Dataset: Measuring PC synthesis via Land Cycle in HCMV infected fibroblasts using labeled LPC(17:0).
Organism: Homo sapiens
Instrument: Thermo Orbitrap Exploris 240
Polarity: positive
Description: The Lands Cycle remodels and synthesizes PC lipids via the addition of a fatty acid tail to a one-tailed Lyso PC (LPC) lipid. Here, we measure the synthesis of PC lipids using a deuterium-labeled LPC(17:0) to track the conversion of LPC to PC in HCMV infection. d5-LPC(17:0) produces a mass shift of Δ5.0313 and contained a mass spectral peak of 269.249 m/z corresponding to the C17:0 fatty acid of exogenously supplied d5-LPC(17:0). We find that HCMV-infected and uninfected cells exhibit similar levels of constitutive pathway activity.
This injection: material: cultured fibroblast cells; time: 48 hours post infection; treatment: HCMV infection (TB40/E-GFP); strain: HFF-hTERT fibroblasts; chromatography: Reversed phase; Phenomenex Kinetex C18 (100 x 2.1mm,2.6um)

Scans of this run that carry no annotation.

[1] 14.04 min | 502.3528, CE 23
88.0663 : 31.0; 110.0244 : 30.1; 228.9678 : 100.0; 281.0516 : 38.6; 299.0622 : 79.6; 324.0892 : 30.8; 398.4334 : 27.5; 415.0361 : 74.7

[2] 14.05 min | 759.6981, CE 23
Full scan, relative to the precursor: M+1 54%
184.0733 : 3.3; 221.0849 : 1.3; 281.0516 : 3.0; 299.0618 : 5.8; 300.0616 : 3.1; 355.0693 : 2.0; 356.0697 : 1.8; 360.0291 : 1.5; 369.3506 : 2.2; 391.3546 : 23.4; 415.0374 : 2.0; 416.0369 : 1.9; 429.0888 : 1.9; 430.0894 : 2.8; 431.0874 : 1.8; 504.1074 : 2.5; 505.1060 : 1.8; 759.6982 : 100.0

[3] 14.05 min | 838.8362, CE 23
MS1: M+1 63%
102.1276 : 100.0; 202.0659 : 29.8; 202.0890 : 31.4; 228.9594 : 32.8; 298.8652 : 17.6; 486.5722 : 19.0; 510.6688 : 17.2; 510.8556 : 18.3; 551.5029 : 21.5; 618.2916 : 19.4; 631.7503 : 16.7; 712.3113 : 16.7

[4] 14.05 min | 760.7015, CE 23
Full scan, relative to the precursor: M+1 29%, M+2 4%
184.0733 : 13.9; 221.0845 : 1.8; 281.0513 : 2.0; 283.0480 : 1.4; 299.0618 : 5.3; 300.0616 : 1.4; 301.0588 : 2.2; 355.0706 : 2.0; 357.0675 : 1.6; 369.3507 : 1.4; 370.3541 : 1.4; 391.3545 : 12.3; 392.3579 : 13.9; 429.0883 : 1.7; 430.0893 : 2.1; 431.0882 : 2.0; 505.1061 : 3.8; 760.7016 : 100.0

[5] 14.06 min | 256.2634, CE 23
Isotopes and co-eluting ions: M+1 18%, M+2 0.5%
256.2632 : 100.0

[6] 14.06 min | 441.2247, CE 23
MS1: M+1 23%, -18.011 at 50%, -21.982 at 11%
228.9678 : 0.8; 441.2244 : 100.0

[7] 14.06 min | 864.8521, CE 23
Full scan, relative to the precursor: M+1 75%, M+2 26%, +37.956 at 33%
102.1277 : 100.0; 138.9272 : 6.5; 174.8185 : 5.9; 202.0889 : 11.1; 229.9485 : 5.7; 307.8325 : 6.7; 470.0535 : 5.7; 546.2053 : 6.2; 558.4924 : 6.3; 565.5201 : 9.1; 565.9296 : 6.2; 684.8730 : 6.1; 773.2037 : 6.9

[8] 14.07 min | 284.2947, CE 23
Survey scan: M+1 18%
284.2944 : 100.0

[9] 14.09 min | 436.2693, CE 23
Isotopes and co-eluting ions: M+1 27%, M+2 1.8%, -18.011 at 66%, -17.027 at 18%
154.9466 : 62.9; 228.9578 : 100.0; 228.9698 : 75.4; 290.7448 : 65.4

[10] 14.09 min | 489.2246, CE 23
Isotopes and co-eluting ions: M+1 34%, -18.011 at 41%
71.0729 : 0.6; 86.9675 : 0.7; 110.8664 : 0.7; 147.9951 : 0.6; 182.0538 : 0.7; 228.9717 : 1.3; 333.9511 : 0.6; 377.1879 : 1.2; 433.2498 : 1.5; 489.2250 : 100.0

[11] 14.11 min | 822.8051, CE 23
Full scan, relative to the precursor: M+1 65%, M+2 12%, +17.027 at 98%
124.9357 : 23.2; 131.9246 : 22.4; 328.1586 : 24.6; 507.1128 : 25.7; 523.4721 : 60.6; 549.4877 : 100.0; 577.5192 : 44.0; 627.3030 : 25.0; 675.3632 : 25.5; 787.7469 : 24.8

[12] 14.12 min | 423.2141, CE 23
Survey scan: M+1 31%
89.0598 : 1.3; 100.9657 : 0.7; 301.8764 : 0.8; 303.8131 : 0.8; 423.2144 : 100.0

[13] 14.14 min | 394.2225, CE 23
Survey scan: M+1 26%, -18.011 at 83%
112.9160 : 15.2; 154.1477 : 18.0; 202.0778 : 100.0; 228.9651 : 38.6; 241.7331 : 17.6; 246.2276 : 15.1; 247.0547 : 13.3; 266.2450 : 13.2; 267.9220 : 14.6; 363.9735 : 15.2; 374.7240 : 17.8

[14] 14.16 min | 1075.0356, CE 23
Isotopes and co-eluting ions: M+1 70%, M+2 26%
112.0081 : 16.4; 164.9478 : 16.8; 193.0445 : 15.4; 202.0777 : 100.0; 228.9725 : 17.8; 240.7655 : 17.6; 975.2005 : 18.6

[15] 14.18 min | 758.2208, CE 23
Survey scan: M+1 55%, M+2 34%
149.0449 : 7.3; 167.0558 : 5.4; 184.0738 : 13.0; 221.0842 : 18.7; 225.0431 : 9.3; 228.9647 : 10.8; 239.0950 : 17.6; 281.0507 : 35.7; 295.1037 : 11.1; 299.0615 : 100.0; 341.0185 : 7.0; 355.0689 : 36.0; 355.0938 : 4.0; 359.0285 : 34.7; 415.0361 : 34.8; 429.0883 : 58.5; 503.1076 : 49.7; 758.2183 : 7.0

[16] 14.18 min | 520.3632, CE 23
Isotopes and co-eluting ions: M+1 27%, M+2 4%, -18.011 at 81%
228.9549 : 43.7; 228.9676 : 100.0; 444.4497 : 42.7; 469.1995 : 43.2; 475.5115 : 54.3

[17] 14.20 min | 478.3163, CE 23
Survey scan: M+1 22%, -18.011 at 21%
66.9510 : 32.4; 174.9119 : 27.1; 177.8048 : 28.8; 228.9599 : 100.0; 429.7974 : 31.4

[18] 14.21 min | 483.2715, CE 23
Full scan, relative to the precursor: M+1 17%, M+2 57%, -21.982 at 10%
89.0598 : 13.2; 93.8837 : 12.8; 107.9666 : 42.7; 154.9928 : 13.5; 167.0471 : 13.9; 177.1118 : 14.0; 202.0656 : 19.3; 228.9624 : 23.7; 327.2007 : 16.7; 399.1772 : 100.0; 467.3564 : 22.2

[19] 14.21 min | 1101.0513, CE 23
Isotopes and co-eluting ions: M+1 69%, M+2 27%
225.9202 : 90.4; 240.2959 : 86.2; 327.3790 : 95.2; 411.2272 : 97.1; 425.0189 : 88.2; 451.4178 : 97.9; 472.0307 : 86.0; 560.7357 : 94.0; 563.2364 : 89.8; 700.8790 : 91.7; 749.0450 : 84.2; 752.2170 : 87.9; 865.1991 : 100.0

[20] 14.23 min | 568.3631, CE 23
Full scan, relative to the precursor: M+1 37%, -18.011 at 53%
69.8772 : 22.5; 74.9773 : 19.8; 81.9338 : 17.3; 127.1230 : 18.0; 135.0811 : 21.7; 141.8712 : 20.1; 228.9667 : 74.1; 390.1624 : 21.0; 432.7428 : 18.6; 483.2701 : 100.0

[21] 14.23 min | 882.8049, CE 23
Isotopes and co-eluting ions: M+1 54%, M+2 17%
130.1419 : 8.9; 240.8359 : 8.2; 248.9393 : 9.0; 313.8867 : 9.3; 320.7173 : 9.1; 369.3513 : 100.0; 396.9178 : 10.5; 771.2429 : 12.6; 837.1318 : 9.8; 844.2797 : 9.8

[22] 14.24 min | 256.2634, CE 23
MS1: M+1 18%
256.2632 : 100.0

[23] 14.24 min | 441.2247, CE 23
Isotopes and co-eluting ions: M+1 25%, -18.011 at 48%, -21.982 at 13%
228.9601 : 0.5; 441.2243 : 100.0

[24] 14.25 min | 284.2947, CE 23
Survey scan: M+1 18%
284.2944 : 100.0

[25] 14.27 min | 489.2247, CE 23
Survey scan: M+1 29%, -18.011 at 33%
73.9277 : 0.6; 111.9967 : 0.6; 228.9653 : 1.5; 240.0070 : 0.6; 248.8216 : 0.6; 268.7521 : 0.6; 284.8315 : 0.6; 295.9129 : 0.6; 377.1877 : 2.1; 394.8215 : 0.8; 400.9836 : 1.0; 433.2501 : 1.6; 489.2251 : 100.0

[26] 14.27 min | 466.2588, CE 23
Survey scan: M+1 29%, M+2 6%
107.9669 : 26.2; 118.1222 : 19.7; 171.9350 : 19.4; 202.0890 : 37.8; 228.9655 : 100.0; 301.9024 : 21.3; 358.2504 : 20.6

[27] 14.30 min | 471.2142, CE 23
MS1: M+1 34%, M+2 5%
65.8886 : 1.7; 195.2141 : 1.8; 200.9885 : 1.7; 235.1179 : 2.2; 237.1335 : 3.3; 323.1828 : 1.9; 405.3216 : 4.8; 471.2138 : 100.0

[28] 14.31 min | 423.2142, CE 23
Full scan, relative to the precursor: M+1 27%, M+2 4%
89.0596 : 0.9; 116.0465 : 0.7; 133.0861 : 1.0; 144.0217 : 0.6; 156.0311 : 0.6; 228.9710 : 0.7; 297.9907 : 0.8; 298.9898 : 0.7; 423.2138 : 100.0

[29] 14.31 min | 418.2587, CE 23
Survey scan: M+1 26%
156.9553 : 46.2; 160.2078 : 45.3; 228.9637 : 100.0

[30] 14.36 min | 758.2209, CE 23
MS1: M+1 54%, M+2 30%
149.0452 : 10.6; 167.0555 : 7.1; 184.0735 : 8.0; 221.0851 : 17.3; 225.0426 : 7.0; 228.9617 : 12.2; 239.0951 : 17.1; 281.0510 : 41.6; 283.7796 : 4.8; 295.1029 : 7.2; 299.0614 : 100.0; 341.0180 : 12.5; 344.9763 : 4.8; 355.0696 : 37.1; 359.0282 : 36.1; 415.0368 : 50.9; 429.0881 : 71.0; 503.1072 : 58.6
